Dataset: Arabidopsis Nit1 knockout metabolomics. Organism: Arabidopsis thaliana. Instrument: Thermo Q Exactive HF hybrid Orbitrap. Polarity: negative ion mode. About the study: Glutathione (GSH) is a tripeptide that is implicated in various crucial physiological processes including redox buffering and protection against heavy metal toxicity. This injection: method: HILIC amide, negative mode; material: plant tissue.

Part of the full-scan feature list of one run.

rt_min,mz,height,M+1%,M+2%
4.30,272.0779,1.5e6,-,-
4.30,78.9174,9.3e5,-,-
4.30,173.0154,9.2e5,-,-
4.30,173.0171,8.8e5,-,-
4.30,275.0411,8.6e5,15,-
4.30,173.0511,8.4e5,-,-
4.30,172.9686,7.1e5,-,-
4.30,88.9868,4.7e5,-,-
4.30,289.0202,4.7e5,-,-
4.30,189.0034,3.6e5,-,-
4.30,313.0238,3.0e5,-,-
4.30,392.0366,3.0e5,-,-
4.30,297.0354,3.0e5,-,-
4.30,347.0504,2.9e5,-,-
4.30,86.7578,2.8e5,-,-
4.30,83.0126,3.7e6,-,-
4.30,72.9918,3.2e6,-,-
4.30,80.9155,3.0e6,-,-
4.30,101.0232,2.5e6,-,-
4.30,366.0397,2.2e6,-,-
4.30,130.0216,2.2e6,17,-
4.30,112.0109,1.3e6,-,-
4.30,220.0177,1.3e6,-,-
4.30,87.0075,1.3e6,-,-
4.30,127.0026,7.4e5,-,-
4.30,110.0235,6.7e5,-,-
4.30,325.0780,6.5e5,-,-
4.30,837.4845,5.9e5,-,-
4.30,248.0235,5.8e5,-,-
4.30,817.5149,5.5e5,53,-
4.30,230.9976,5.4e5,-,-
4.30,120.9954,5.3e5,-,-
4.30,143.0291,5.3e5,-,-
4.30,227.0597,5.1e5,-,-
4.30,99.0096,4.5e5,-,-
4.30,67.0176,3.9e5,-,-
4.30,129.0443,3.3e5,-,-
4.30,254.0898,2.9e5,-,-
4.30,240.9965,2.9e5,-,-
4.30,245.0068,2.8e5,-,-
4.30,207.0514,2.8e5,-,-
4.30,206.0454,2.6e5,-,-
4.31,73.0282,1.3e6,-,-
4.31,259.1189,1.2e6,-,-
4.31,178.8145,1.2e6,-,-
4.31,173.0002,8.3e5,-,-
4.31,116.9274,7.6e5,-,-
4.31,816.5036,6.5e5,-,-
4.31,173.0014,6.1e5,-,-
4.31,143.0039,4.7e5,-,-
4.31,99.0252,3.6e5,-,-
4.31,67.7362,3.1e5,-,-
4.31,68.2357,2.8e5,-,-
4.31,60.9918,2.6e5,-,-
4.32,173.0487,9.0e5,-,-
4.33,296.0342,9.5e5,-,-
4.33,101.0232,1.6e6,-,-
4.33,143.0046,3.2e5,-,-
4.34,80.9155,3.0e6,-,-
4.34,176.8166,7.3e5,-,-
4.34,335.0624,5.1e5,-,-
4.34,113.9902,4.5e5,-,-
4.34,519.1877,2.6e5,-,-
4.35,547.1465,3.7e6,-,-
4.35,122.9746,3.4e6,-,-
4.35,78.9175,2.5e6,-,-
4.35,421.0508,2.0e6,15,100
4.35,815.5003,1.6e6,-,-
4.35,222.7645,1.2e6,-,-
4.35,404.1201,1.1e6,-,-
4.35,379.0976,9.6e5,-,-
4.35,143.0339,9.3e5,-,-
4.35,224.7626,8.1e5,-,-
4.35,378.1046,6.7e5,-,-
4.35,288.9566,5.0e5,-,-
4.35,290.9548,4.8e5,-,-
4.35,220.7666,4.7e5,-,-
4.35,180.8123,4.6e5,-,-
4.35,274.9485,4.4e5,-,-
4.35,629.0710,3.9e5,-,-
4.35,399.0936,3.7e5,-,-
4.35,627.0729,3.2e5,-,-
4.35,96.7822,2.9e5,-,-
4.36,91.0024,2.1e6,-,-
4.37,135.0441,8.8e5,6,-
4.37,99.0439,3.1e5,-,-
4.38,548.1500,9.1e5,25,-
4.38,119.0489,3.8e5,-,-
4.39,399.0571,3.4e5,-,-
4.39,163.0392,2.6e5,-,-
4.40,72.9918,2.6e6,-,-
4.40,117.0182,1.7e6,6,-
4.40,345.1193,1.6e6,19,-
4.40,89.0232,1.2e6,-,-
4.40,133.0495,1.1e6,-,-
4.40,295.1035,7.7e5,14,34
4.40,161.0083,5.7e5,-,-
4.40,353.0366,4.8e5,-,-
4.40,299.1139,2.6e5,-,-
4.41,259.1188,4.1e5,-,-
4.41,309.1194,5.2e5,-,-
4.44,91.0024,1.9e6,-,-
4.44,122.9746,1.6e6,-,-
4.44,132.8667,1.4e6,-,-
4.44,83.0126,9.9e5,-,-
4.44,338.0885,2.8e5,-,-
4.45,72.9918,2.4e6,-,-
4.45,89.0232,1.2e6,-,-
4.46,85.0283,2.0e6,-,-
4.46,209.0663,6.8e5,9,-
4.46,195.0505,2.9e5,-,-
4.47,132.8668,1.4e6,-,-
4.48,521.2035,1.4e6,28,10
4.48,309.0830,1.3e6,13,-
4.48,567.2092,5.1e5,31,15
4.48,584.1995,5.1e5,25,-
4.48,163.0604,3.8e5,-,-
4.48,149.0446,3.3e5,-,-
4.50,117.0182,9.6e5,-,-
4.51,91.0025,1.8e6,-,-
4.51,145.0132,1.2e6,-,-
4.51,160.0607,9.8e5,8,-
4.51,197.8074,8.0e5,-,-
4.52,142.0500,8.4e5,-,-
4.52,351.8616,3.1e5,-,-
4.54,444.1373,8.8e5,20,-
4.54,160.8411,7.1e5,-,-
4.54,195.8104,5.7e5,-,-
4.54,199.8045,3.4e5,-,-
4.54,353.8586,2.8e5,-,-
4.55,299.0775,1.6e6,13,-
4.55,117.0182,9.1e5,-,-
4.55,162.8382,6.7e5,-,-
4.57,91.0024,2.0e6,-,-
4.57,190.9279,3.4e5,-,-
4.57,565.1935,5.3e5,29,-
4.57,581.1887,3.2e5,-,-
4.59,94.0286,2.6e5,-,-
4.61,134.8640,1.1e6,-,-
4.61,323.0985,1.0e6,-,-
4.61,187.8604,8.1e5,-,-
4.61,189.8575,5.3e5,-,-
4.61,214.8797,4.9e5,-,-
4.61,211.0279,3.7e5,-,-
4.61,137.0234,3.1e5,-,-
4.61,162.9390,2.6e5,-,-
4.62,311.1351,2.0e6,13,-
4.62,322.0935,7.8e5,-,-
4.62,146.9650,7.5e5,-,-
4.62,291.0724,5.9e5,10,-
4.62,357.1195,5.4e5,-,-
4.62,519.1877,4.2e5,32,-
4.62,338.0885,3.5e5,-,-
4.62,253.0355,3.1e5,-,-
4.62,146.9376,3.0e5,-,-
4.63,167.0553,2.2e6,7,-
4.63,132.8671,1.1e6,-,-
4.64,325.1142,6.4e5,-,-
4.65,100.0028,2.9e6,-,-
4.65,132.8668,1.7e6,-,-
4.65,313.0568,7.8e5,17,-
4.65,567.2094,4.2e5,-,-
4.65,122.0235,3.2e5,-,-
4.65,171.0655,2.6e5,-,-
4.66,72.9918,2.0e6,-,-
4.66,122.9746,1.6e6,-,-
4.66,172.9979,5.3e5,-,-
4.66,418.1360,4.4e5,17,-
4.66,284.0414,2.7e5,-,-
4.66,113.9902,7.2e5,-,-
4.66,240.9965,3.2e5,-,-
4.67,117.0182,8.7e5,-,-
4.67,163.0062,7.5e5,-,-
4.67,136.8621,5.1e5,-,-
4.67,289.0202,2.9e5,-,-
4.67,60.9918,2.7e5,-,-
4.67,185.0085,2.6e5,-,-
4.68,101.0232,2.1e6,5,-
4.68,68.9968,4.0e5,-,-
4.68,174.0155,3.0e5,-,-
4.68,320.0630,2.6e5,-,-
4.69,208.9854,3.5e6,8,31
4.69,147.0289,2.5e6,-,-
4.69,115.0025,1.5e6,-,-
4.69,391.0329,1.5e6,-,-
4.69,256.0463,1.4e6,17,-
4.69,385.1508,1.4e6,20,-
4.69,400.9451,6.9e5,-,-
4.69,86.7561,5.8e5,-,-
4.69,373.0223,5.4e5,-,-
4.69,390.0364,4.7e5,-,-
4.69,263.0564,4.5e5,-,-
4.69,63.5045,4.4e5,-,-
4.69,67.0176,3.6e5,-,-
4.69,130.9975,3.2e5,-,-
4.69,86.7578,3.2e5,-,-
4.69,303.0360,3.2e5,-,-
4.69,315.0031,2.7e5,-,-
4.69,275.0412,9.0e5,-,-
4.69,245.0069,4.7e5,-,-
4.69,166.9953,3.7e5,-,-
4.70,100.0028,3.3e6,-,-
4.70,73.0282,1.4e6,-,-
4.70,124.9869,1.4e6,-,-
4.70,87.0075,1.3e6,-,-
4.70,287.0046,1.1e6,-,-
4.70,155.0340,9.9e5,-,-
4.70,63.5035,7.8e5,-,-
4.70,127.0026,6.4e5,-,-
4.70,88.9868,5.7e5,-,-
4.70,170.9928,5.6e5,-,-
4.70,133.0131,4.5e5,-,-
4.70,84.0159,3.1e5,-,-
4.70,290.9450,2.9e5,-,-
4.71,330.0833,1.6e6,16,-
4.71,281.0879,1.4e6,-,-
4.71,130.0499,1.1e6,-,-
4.71,322.0782,5.7e5,-,-
4.71,182.9694,4.5e5,-,-
4.71,320.0540,3.7e5,-,-
4.71,305.0712,2.8e5,-,-
4.71,212.0747,3.6e6,-,-
4.72,122.0236,5.4e5,-,-
4.72,284.0776,4.7e5,-,-
4.73,115.0693,1.4e6,-,-
4.75,237.0403,3.0e6,16,-
4.75,305.0879,4.2e5,-,-
4.75,200.0559,3.7e5,-,-
4.75,414.1045,3.4e5,-,-
4.75,430.1214,6.7e5,-,-
4.75,96.9587,5.0e5,-,-
4.75,399.0935,4.5e5,-,-
4.75,347.0985,3.6e5,-,-
4.75,458.1527,3.6e5,-,-
4.75,301.0930,2.7e5,-,-
4.77,243.0622,2.5e6,-,-
4.77,72.9918,1.3e6,-,-
4.77,289.0679,1.1e6,11,-
4.77,194.9963,8.8e5,-,-
4.77,222.0769,8.2e5,-,-
4.77,565.1930,4.2e5,-,-
4.77,476.0767,3.5e5,-,-
4.77,345.1192,3.2e5,-,-
4.77,312.0952,4.5e5,-,-
4.77,74.9897,2.8e5,-,-
4.78,100.9324,7.9e5,-,-
4.79,91.0024,1.9e6,-,-
4.79,244.0656,2.7e5,-,-
4.81,96.9589,2.2e6,-,-
4.81,556.0663,1.6e6,18,18
4.81,197.8074,1.5e6,-,-
4.81,187.8604,1.1e6,-,-
4.81,195.8103,1.1e6,-,-
4.81,353.8585,1.1e6,11,27
4.81,315.8846,1.1e6,-,-
4.81,119.0271,9.6e5,-,-
4.81,351.8616,9.5e5,-,-
4.81,189.8574,6.7e5,-,-
4.81,317.8816,6.6e5,-,-
4.81,545.1308,5.5e5,26,-
4.81,119.0298,5.0e5,-,-
4.81,197.0562,4.3e5,-,-
4.81,480.1008,4.0e5,-,-
4.81,393.1769,2.7e5,-,-
4.82,216.8766,2.7e5,-,-
4.83,71.0125,3.5e6,-,-
4.83,96.9589,1.6e6,-,-
4.83,214.8796,8.3e5,-,-
4.83,199.8045,7.2e5,-,-
4.83,179.0554,3.8e5,-,-
4.83,162.8382,5.8e5,-,-
4.83,160.8411,5.7e5,-,-
4.83,379.1247,4.7e5,22,-
4.84,139.0060,3.3e5,-,-
4.84,331.1036,2.9e5,-,-
4.85,136.8620,2.9e5,-,-
4.87,132.8668,1.1e6,-,-
4.87,444.1372,8.6e5,23,-
4.87,134.8640,7.1e5,-,-
4.87,112.0109,3.3e5,13,-
4.87,367.0631,2.8e5,-,-
4.87,272.0262,2.7e5,-,-
4.87,385.1507,2.4e6,21,4
4.87,85.0283,2.1e6,-,-
4.87,83.0126,1.1e6,-,-
4.87,335.1351,3.6e5,11,-
4.89,115.0025,1.0e6,-,-
4.90,85.0282,2.1e6,-,-
4.90,304.0676,2.0e6,13,-
4.90,311.1350,1.5e6,-,-
4.90,105.0181,8.4e5,-,-
4.90,130.0216,6.1e5,-,-
4.90,122.0317,5.2e5,-,-
4.90,186.0402,3.7e5,-,-
4.90,174.0160,3.3e5,-,-
4.90,203.1594,3.2e5,-,-
4.90,228.0835,3.2e5,-,-
4.90,274.0208,3.0e5,-,-
4.90,173.0171,3.0e5,-,-
4.90,176.0274,2.8e5,-,-
4.90,381.0829,2.8e5,12,-
4.90,190.9279,2.6e5,-,-
4.90,103.0026,2.9e6,-,-
4.90,147.0653,1.9e6,8,-
4.90,72.9918,1.8e6,-,-
4.90,208.9854,1.8e6,8,36
4.90,144.0009,1.3e6,-,-
4.90,339.0935,1.2e6,17,-
4.90,133.0495,9.1e5,-,-
4.90,147.0289,6.9e5,6,-
4.90,351.0572,6.7e5,13,-
4.90,325.0779,5.9e5,11,-
4.90,291.0724,5.1e5,9,-
4.90,349.0306,4.8e5,-,-
4.90,287.0046,3.8e5,-,-
4.90,159.0290,3.5e5,-,-
4.90,179.0377,3.3e5,-,-
4.90,161.0810,3.1e5,-,-
4.90,321.0828,2.8e5,-,-
4.90,172.9998,2.8e5,-,-
4.90,275.0411,2.7e5,-,-
4.91,369.0677,3.6e5,-,-
4.91,173.0447,3.4e5,-,-
4.91,389.1245,3.3e5,27,-
4.92,551.1777,3.3e6,29,7
4.92,335.9856,1.0e6,10,9
4.92,175.0604,5.7e5,7,-
4.92,614.1735,2.9e5,-,-
4.93,352.1040,8.9e5,-,-
4.93,115.0025,2.1e6,-,-
4.93,133.0131,2.6e5,-,-
4.94,100.0028,1.7e6,-,-
4.94,139.0503,4.5e5,-,-
4.95,429.0677,2.7e6,21,5
4.95,469.0814,2.7e5,30,-
4.97,577.1571,3.9e6,30,6
4.97,141.0183,1.1e6,8,-
4.97,83.0126,6.6e5,-,-
4.97,163.0239,5.5e5,-,-
4.97,640.1531,4.6e5,29,-
4.97,165.0760,3.9e5,-,-
4.97,623.1627,3.9e5,25,-
4.97,185.0086,3.4e5,-,-
4.98,71.0125,2.7e6,-,-
4.98,161.0083,2.4e6,6,-
4.98,103.0025,1.7e6,-,-
4.98,381.0316,7.6e5,18,-
4.98,351.9805,5.4e5,-,-
4.98,430.1214,4.4e5,-,-
4.98,324.9453,4.2e5,-,-
4.99,379.0157,1.8e6,12,-
4.99,416.1059,1.5e6,15,11
4.99,341.9961,4.1e5,-,-
4.99,288.9295,2.8e5,-,-
5.00,224.0232,2.1e6,6,5
5.00,414.0352,5.8e5,-,-
5.00,122.9746,5.2e5,-,-
5.00,335.0986,2.8e5,-,-
5.01,100.9324,6.6e5,-,-
5.01,625.2154,6.0e5,32,-
5.01,322.8109,2.8e5,-,-
5.01,324.8075,2.8e5,-,-
5.02,119.0271,8.9e5,-,-
5.03,96.9589,3.2e6,-,-
5.03,556.0664,1.5e6,19,17
5.03,197.8074,1.1e6,-,-
5.03,195.8103,9.2e5,-,-
5.03,315.8847,5.6e5,-,-
5.03,199.8045,5.3e5,-,-
5.03,119.0298,4.6e5,-,-
5.03,234.0990,4.4e5,-,-
5.03,480.1022,3.6e5,-,-
5.03,317.8817,3.5e5,-,-
5.03,542.0504,3.0e5,-,-
5.04,351.8616,4.8e5,-,-
5.04,353.8585,4.4e5,-,-
5.05,132.8667,6.0e5,-,-
5.05,551.1778,3.5e6,30,6
5.05,242.0154,5.9e5,-,-
5.05,215.0922,4.2e5,-,-
5.05,355.1038,3.0e5,19,-
5.05,186.0402,3.0e5,-,-
5.06,71.0125,1.5e6,-,-
5.06,614.1736,5.5e5,26,-
5.06,214.9961,3.9e5,-,-
5.06,205.9938,3.0e5,-,-
5.07,184.0608,3.1e5,-,-
5.08,103.0025,2.2e6,-,-
5.08,132.8668,1.3e6,-,-
5.08,224.0046,5.0e5,-,-
5.09,75.0075,1.7e6,-,-
5.09,136.8621,4.0e5,-,-
5.09,581.1887,2.9e5,32,-
5.09,146.9650,2.7e5,-,-
5.10,399.1697,1.8e6,18,5
5.10,277.0203,1.7e6,10,-
5.10,145.0132,1.6e6,-,-
5.10,85.0282,1.3e6,7,-
5.10,100.0028,1.2e6,-,-
5.10,422.1309,3.6e5,-,-
